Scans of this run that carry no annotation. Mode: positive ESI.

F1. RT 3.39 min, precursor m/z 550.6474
104.1176 7
119.0850 6
124.9985 2
176.0739 4
184.0722 40
280.2289 2
283.1780 2
413.2635 10
413.2852 3
414.3992 3
436.3365 8
442.3697 11
456.4033 20
460.3765 29
478.3242 22
478.3888 52
496.3442 100
496.4184 9
515.4412 3
533.4662 3

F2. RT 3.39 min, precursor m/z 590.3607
184.0733 40
369.3357 3
534.3933 16
552.4022 100
590.3586 10

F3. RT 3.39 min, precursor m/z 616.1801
184.0737 11
531.2920 7
534.3904 19
552.4015 100
557.1638 11
590.3550 25
590.4016 4
614.1887 2
616.1779 99

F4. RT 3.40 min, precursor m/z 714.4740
125.0003 2
184.0725 45
534.3948 2
552.3958 16
557.1596 11
574.3863 2
590.3502 4
616.1746 36
616.3712 5
616.4258 2
617.1865 2
618.1829 13
676.2285 4
678.4706 79
714.4652 100

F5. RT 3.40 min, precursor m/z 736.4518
100.1111 2
184.0727 28
552.3899 7
552.4068 5
553.3903 4
557.1656 3
590.3551 4
616.1807 15
616.3605 3
618.1835 16
630.3342 3
637.3469 7
676.3977 5
677.3763 7
678.4043 5
678.4717 45
714.4720 100
736.4506 28

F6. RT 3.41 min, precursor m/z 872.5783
184.0734 43
498.1527 3
534.3826 3
552.4158 7
553.3900 19
553.4301 4
557.1754 7
590.3457 5
614.2307 3
616.1753 20
616.2041 5
617.1736 2
617.1903 9
618.1780 16
630.3405 3
637.3413 7
676.2446 4
677.3807 26
678.2335 2
678.4663 43
714.4690 100
736.3158 4
736.4083 14
736.4479 71
736.5209 5
836.5377 2
854.5473 20
855.5381 3

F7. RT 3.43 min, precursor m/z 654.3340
578.4199 15
581.2436 2
581.2778 3
637.3149 100
654.3363 20

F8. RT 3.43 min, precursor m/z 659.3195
337.0239 2
353.1885 3
393.0883 3
525.1874 2
578.4189 3
581.2751 7
637.3126 100
654.3342 8
659.3227 11

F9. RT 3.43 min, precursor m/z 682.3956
353.1865 8
578.4209 2
581.2809 20
637.3056 46
637.3395 100
640.1995 2
654.3331 5
659.3000 74
665.3394 2
677.2967 6

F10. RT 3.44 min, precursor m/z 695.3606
59.0620 11
353.1895 2
525.2188 1
581.2806 3
637.3426 24
659.3036 3
682.3626 60
695.3613 100

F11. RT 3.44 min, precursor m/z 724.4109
88.1124 11
581.2820 2
637.3109 4
637.3419 5
682.3707 15
695.3616 100

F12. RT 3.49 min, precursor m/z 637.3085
147.1176 1
165.0305 3
177.0920 5
184.0727 1
297.1223 1
337.0253 3
353.1870 9
363.2508 1
393.0903 5
395.3548 2
415.2280 1
415.2514 1
469.1198 2
525.1861 2
525.2170 2
541.3261 20
577.3666 1
581.2455 8
581.2805 11
600.4011 40
600.4544 25
637.3087 100

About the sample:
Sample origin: Mus musculus
Time: 10 months
Treatment: maternal Western high-fat diet, no BPA
Material: plasma
Study: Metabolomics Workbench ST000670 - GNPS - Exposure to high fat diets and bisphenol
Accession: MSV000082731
